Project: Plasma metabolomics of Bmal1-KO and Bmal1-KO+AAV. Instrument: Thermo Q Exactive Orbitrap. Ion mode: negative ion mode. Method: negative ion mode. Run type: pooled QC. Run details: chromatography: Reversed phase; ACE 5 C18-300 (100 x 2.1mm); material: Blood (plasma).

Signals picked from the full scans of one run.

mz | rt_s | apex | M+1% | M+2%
191.020 | 468 | 2.7e5 | - | -
75.030 | 468 | 2.2e5 | - | -
413.209 | 468 | 2.1e7 | 32 | 6
664.281 | 468 | 5.9e5 | 52 | -
206.409 | 468 | 2.9e5 | - | -
205.789 | 468 | 2.4e5 | - | -
162.111 | 468 | 2.1e5 | - | -
435.191 | 469 | 9.8e6 | 32 | -
410.191 | 469 | 2.0e6 | 29 | -
497.162 | 469 | 2.8e5 | 40 | -
244.074 | 469 | 2.2e5 | - | -
203.083 | 469 | 9.5e6 | 12 | -
432.172 | 469 | 9.8e5 | 30 | -
145.050 | 469 | 6.7e5 | - | -
434.184 | 469 | 3.6e5 | - | -
228.082 | 469 | 1.9e5 | - | -
266.057 | 469 | 2.5e5 | - | -
302.089 | 469 | 2.0e5 | - | -
117.019 | 469 | 5.2e5 | 7 | -
271.069 | 470 | 5.3e5 | 14 | -
336.059 | 470 | 2.9e5 | 21 | -
161.082 | 470 | 2.5e5 | - | -
284.096 | 470 | 2.1e5 | 21 | -
264.060 | 470 | 7.3e5 | - | -
290.062 | 470 | 1.8e5 | 10 | -
352.031 | 470 | 2.1e5 | 21 | 11
291.079 | 470 | 2.9e5 | 15 | -
342.076 | 470 | 5.9e5 | - | -
89.024 | 471 | 6.7e5 | 4 | -
157.012 | 471 | 2.1e5 | 5 | -
248.960 | 472 | 3.4e5 | - | -
215.010 | 482 | 2.8e5 | 11 | -
159.066 | 484 | 4.5e5 | 8 | -
178.978 | 485 | 4.0e5 | 4 | -
102.956 | 498 | 2.1e5 | - | -
215.083 | 498 | 2.9e5 | 13 | -
218.101 | 498 | 2.8e5 | 16 | -
180.973 | 498 | 5.0e5 | - | -
165.019 | 503 | 2.8e5 | 9 | -
242.943 | 504 | 2.1e5 | - | -
232.117 | 506 | 2.2e5 | 18 | -
229.098 | 506 | 5.2e5 | 16 | -
145.087 | 506 | 2.3e5 | 8 | -
391.031 | 506 | 1.8e5 | 15 | 5
111.009 | 506 | 1.2e6 | 6 | -
173.009 | 506 | 7.9e5 | 7 | 1
399.078 | 508 | 3.2e5 | 18 | 10
323.044 | 517 | 4.1e6 | 13 | 3
391.031 | 517 | 3.7e5 | 13 | 5
190.928 | 519 | 4.4e5 | - | -
146.938 | 519 | 4.4e5 | - | -
115.003 | 523 | 1.5e6 | 4 | -
509.136 | 523 | 2.7e5 | 20 | -
316.034 | 523 | 2.7e5 | - | -
71.013 | 523 | 2.2e5 | - | -
232.082 | 523 | 1.0e8 | 10 | 2
158.009 | 523 | 2.0e7 | 5 | 1
300.070 | 523 | 4.8e6 | 11 | 2
487.154 | 523 | 1.5e6 | 19 | 5
114.019 | 523 | 9.5e5 | 6 | -
322.051 | 524 | 9.2e5 | 10 | -
390.039 | 524 | 1.8e5 | - | -
290.041 | 524 | 2.7e5 | 12 | 34
190.928 | 526 | 3.5e5 | 4 | -
173.082 | 526 | 1.5e6 | 8 | 1
195.064 | 526 | 2.0e5 | 8 | -
127.050 | 527 | 4.8e5 | - | -
102.956 | 530 | 2.1e5 | - | -
145.087 | 535 | 2.7e5 | 8 | -
307.112 | 535 | 2.1e5 | 19 | 3
171.066 | 537 | 8.8e5 | 9 | 1
279.135 | 537 | 2.2e5 | 17 | 3
242.943 | 543 | 2.1e5 | - | -
180.973 | 552 | 5.1e5 | - | -
171.066 | 556 | 2.3e5 | - | -
235.102 | 559 | 2.0e5 | 15 | -
251.130 | 562 | 1.4e6 | - | -
252.136 | 564 | 3.6e5 | 17 | -
187.097 | 565 | 3.2e6 | 10 | 1
209.079 | 565 | 4.3e5 | 10 | -
158.978 | 569 | 5.4e5 | - | -
159.102 | 569 | 2.8e5 | 9 | -
145.087 | 570 | 5.0e5 | - | -
189.113 | 582 | 2.5e5 | 9 | -
157.087 | 584 | 2.6e5 | 10 | -
173.118 | 584 | 1.9e5 | 10 | -
171.103 | 590 | 3.2e5 | - | -
159.102 | 594 | 5.5e5 | 9 | -
145.052 | 594 | 4.5e5 | 9 | -
144.045 | 596 | 2.5e5 | - | -
248.960 | 598 | 3.8e5 | - | -
201.113 | 602 | 1.6e6 | 11 | 1
223.095 | 602 | 1.9e5 | 12 | -
187.134 | 604 | 3.3e5 | 11 | -
174.956 | 605 | 1.7e6 | - | -
316.947 | 606 | 2.0e5 | - | -
277.024 | 609 | 7.4e5 | - | -
155.107 | 609 | 3.8e5 | 11 | -
199.097 | 609 | 2.3e5 | 13 | -
199.008 | 610 | 3.4e5 | - | -
